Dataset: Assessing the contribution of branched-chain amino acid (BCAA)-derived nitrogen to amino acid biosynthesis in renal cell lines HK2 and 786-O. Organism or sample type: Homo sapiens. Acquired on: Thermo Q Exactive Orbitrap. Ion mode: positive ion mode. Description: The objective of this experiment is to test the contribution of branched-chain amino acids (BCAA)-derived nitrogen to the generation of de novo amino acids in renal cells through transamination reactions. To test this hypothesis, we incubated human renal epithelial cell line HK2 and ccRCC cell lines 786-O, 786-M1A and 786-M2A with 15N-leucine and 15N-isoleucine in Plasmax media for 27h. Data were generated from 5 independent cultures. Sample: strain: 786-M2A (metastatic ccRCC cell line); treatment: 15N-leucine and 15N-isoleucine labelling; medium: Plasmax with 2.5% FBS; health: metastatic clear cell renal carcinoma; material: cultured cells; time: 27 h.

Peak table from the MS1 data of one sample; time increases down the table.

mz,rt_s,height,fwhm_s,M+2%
166.049,748,9.2e4,101,-
177.050,749,4.8e5,10,-
101.107,749,1.6e5,163,-
639.122,749,1.1e5,14,-
199.032,749,1.1e5,11,-
178.047,749,1.0e5,10,-
226.106,749,8.9e4,54,-
383.216,749,8.8e4,64,-
129.102,751,9.0e4,101,-
260.196,752,3.6e5,13,-
186.112,752,9.6e4,137,-
452.842,753,1.7e5,63,-
478.833,753,1.2e5,62,-
258.662,754,4.5e5,15,-
291.129,754,2.5e5,10,-
144.976,754,1.7e5,21,-
262.906,756,5.8e5,121,-
218.110,756,1.1e5,65,-
98.984,757,8.3e5,58,-
264.158,757,1.5e5,114,-
144.977,757,1.4e5,8,-
549.841,758,1.5e5,15,-
198.112,758,1.3e5,116,-
538.082,759,1.9e5,10,-
153.090,759,9.1e4,68,-
262.143,761,1.9e5,124,-
427.094,761,1.6e5,13,-
616.817,761,1.2e5,20,-
721.216,761,1.1e5,10,-
611.183,761,1.0e5,86,-
721.074,761,9.9e4,11,-
277.198,762,1.8e5,149,-
458.860,762,1.4e5,63,-
549.731,762,9.6e4,13,-
572.801,762,8.9e4,48,-
707.506,763,1.1e6,28,-
705.793,763,3.3e5,35,-
613.441,763,9.7e4,10,-
164.128,763,8.9e4,44,-
706.508,764,8.8e5,24,-
261.036,764,1.4e5,11,-
154.086,764,1.3e5,118,-
630.941,764,9.6e4,13,-
706.223,766,8.9e5,31,-
631.065,766,1.6e5,8,-
549.951,766,1.5e5,29,-
712.359,766,1.1e5,11,-
720.219,766,1.1e5,15,-
616.565,766,8.7e4,14,-
360.882,767,2.0e5,65,-
190.049,767,1.7e5,132,-
283.018,767,1.3e5,8,-
243.143,768,3.4e5,13,-
162.112,768,1.8e5,11,-
484.275,768,1.8e5,13,-
173.092,768,9.6e4,130,-
704.502,768,8.9e4,9,-
225.015,768,8.7e4,9,-
706.366,769,7.9e5,23,-
243.140,769,3.4e5,14,-
550.173,769,2.4e5,13,-
707.934,769,2.3e5,21,-
550.284,769,1.9e5,9,-
550.062,769,1.8e5,26,-
500.816,769,1.1e5,44,-
619.319,771,1.2e6,26,-
609.688,771,8.9e4,9,-
619.444,772,6.5e5,29,-
617.695,772,5.3e5,24,-
480.841,772,1.1e5,89,-
720.932,772,9.2e4,10,-
706.080,773,9.8e5,30,-
705.937,773,7.7e5,31,-
712.645,773,2.6e5,20,-
744.080,773,1.7e5,14,-
267.062,773,1.6e5,10,-
372.544,774,9.5e4,10,-
713.074,776,2.8e5,15,-
382.864,776,2.5e5,82,-
721.359,776,1.2e5,21,-
261.159,776,9.7e4,84,-
611.560,776,9.5e4,23,-
263.086,777,1.8e5,11,-
127.111,778,9.1e4,85,-
619.693,779,1.7e5,43,-
550.284,779,1.4e5,5,-
167.106,779,1.2e5,168,-
206.151,781,3.7e5,5,-
283.164,781,1.4e5,102,-
238.037,781,1.1e5,8,-
290.145,781,9.1e4,10,-
197.153,781,8.7e4,16,-
162.076,782,1.4e5,109,-
549.508,782,1.1e5,31,-
175.144,783,1.5e5,14,-
746.096,784,4.8e5,11,-
712.075,784,3.1e5,18,-
712.716,784,2.0e5,37,-
713.289,784,1.1e5,32,-
202.107,784,8.6e4,82,-
712.003,786,2.9e5,5,-
712.930,786,2.7e5,19,-
712.147,786,2.2e5,40,-
262.896,786,1.0e5,15,-
214.098,787,4.4e5,47,-
212.103,788,3.3e5,22,-
213.094,788,3.2e5,47,-
444.030,788,1.3e5,10,-
709.789,789,1.0e6,39,-
621.442,789,7.4e5,20,-
621.691,789,6.9e5,25,-
622.314,789,5.5e5,30,-
270.147,789,1.4e5,46,-
225.123,789,8.9e4,39,-
710.502,791,1.1e6,30,-
622.064,791,1.0e6,19,-
711.215,791,1.0e6,32,-
621.316,791,8.1e5,20,-
621.567,791,6.4e5,38,-
348.069,791,3.9e5,32,-
212.086,791,3.3e5,47,-
529.985,791,3.1e5,34,-
307.581,791,2.5e5,10,-
212.081,791,1.9e5,28,-
160.075,791,1.8e5,18,-
622.815,791,1.6e5,46,-
525.028,791,1.6e5,39,-
622.939,791,1.4e5,9,-
724.357,791,1.1e5,8,-
252.159,791,1.1e5,115,-
260.185,791,1.0e5,107,-
177.112,791,9.7e4,124,-
383.216,791,9.5e4,64,-
212.070,791,9.2e4,10,-
710.360,792,9.4e5,39,-
262.050,792,2.0e5,32,-
612.181,792,1.0e5,40,-
715.802,792,1.0e5,6,-
709.646,793,5.6e5,25,-
712.859,793,3.5e5,9,-
307.082,793,3.5e5,11,-
570.997,793,3.2e5,32,30
613.157,793,3.0e5,11,-
212.126,793,2.3e5,20,-
342.201,793,2.1e5,39,-
614.155,793,2.1e5,13,-
263.086,793,2.1e5,9,-
212.066,793,1.6e5,9,-
164.128,793,1.3e5,73,-
212.010,793,1.2e5,42,-
349.066,793,9.7e4,22,-
621.191,795,6.1e5,29,-
212.084,795,4.2e5,35,-
249.071,795,2.1e5,9,-
251.175,795,2.1e5,129,-
711.862,795,1.9e5,23,-
724.783,795,1.1e5,13,-
713.501,795,1.0e5,18,-
212.178,795,9.3e4,37,-
212.108,796,1.4e5,49,-
711.358,798,7.5e5,29,-
621.815,798,5.7e5,42,-
621.065,798,2.7e5,29,-
529.969,798,1.6e5,39,-
131.106,798,1.2e5,128,-
664.605,798,1.1e5,9,-
404.024,798,1.0e5,33,-
622.439,800,5.2e5,34,-
212.105,800,4.3e5,46,-
713.002,800,3.3e5,20,-
100.039,800,1.2e5,110,-
97.039,800,9.8e4,39,-
218.110,800,9.8e4,37,-
619.943,800,9.5e4,11,-
270.180,801,8.7e4,44,-
247.093,802,5.2e5,44,-
188.115,803,1.5e5,10,-
162.112,805,2.4e5,14,-
143.081,805,9.5e4,34,-
708.076,805,8.8e4,11,-
171.076,805,8.7e4,44,-
707.932,806,1.5e5,6,-
156.101,807,1.1e5,144,-
212.064,808,1.7e5,16,-
212.123,808,1.0e5,10,-
713.217,810,2.0e5,30,-
164.091,810,1.0e5,38,-
221.138,811,1.1e5,135,-
712.148,811,1.0e5,15,-
174.112,811,9.7e4,159,-
171.137,811,9.1e4,22,-
88.050,812,1.0e5,23,-
712.503,814,1.8e5,28,-
233.654,814,1.1e5,18,-
275.103,814,1.0e5,35,-
184.081,814,8.7e4,8,-
215.016,815,2.0e5,18,-
248.090,815,1.4e5,38,-
137.983,815,1.4e5,44,-
714.722,815,1.3e5,5,-
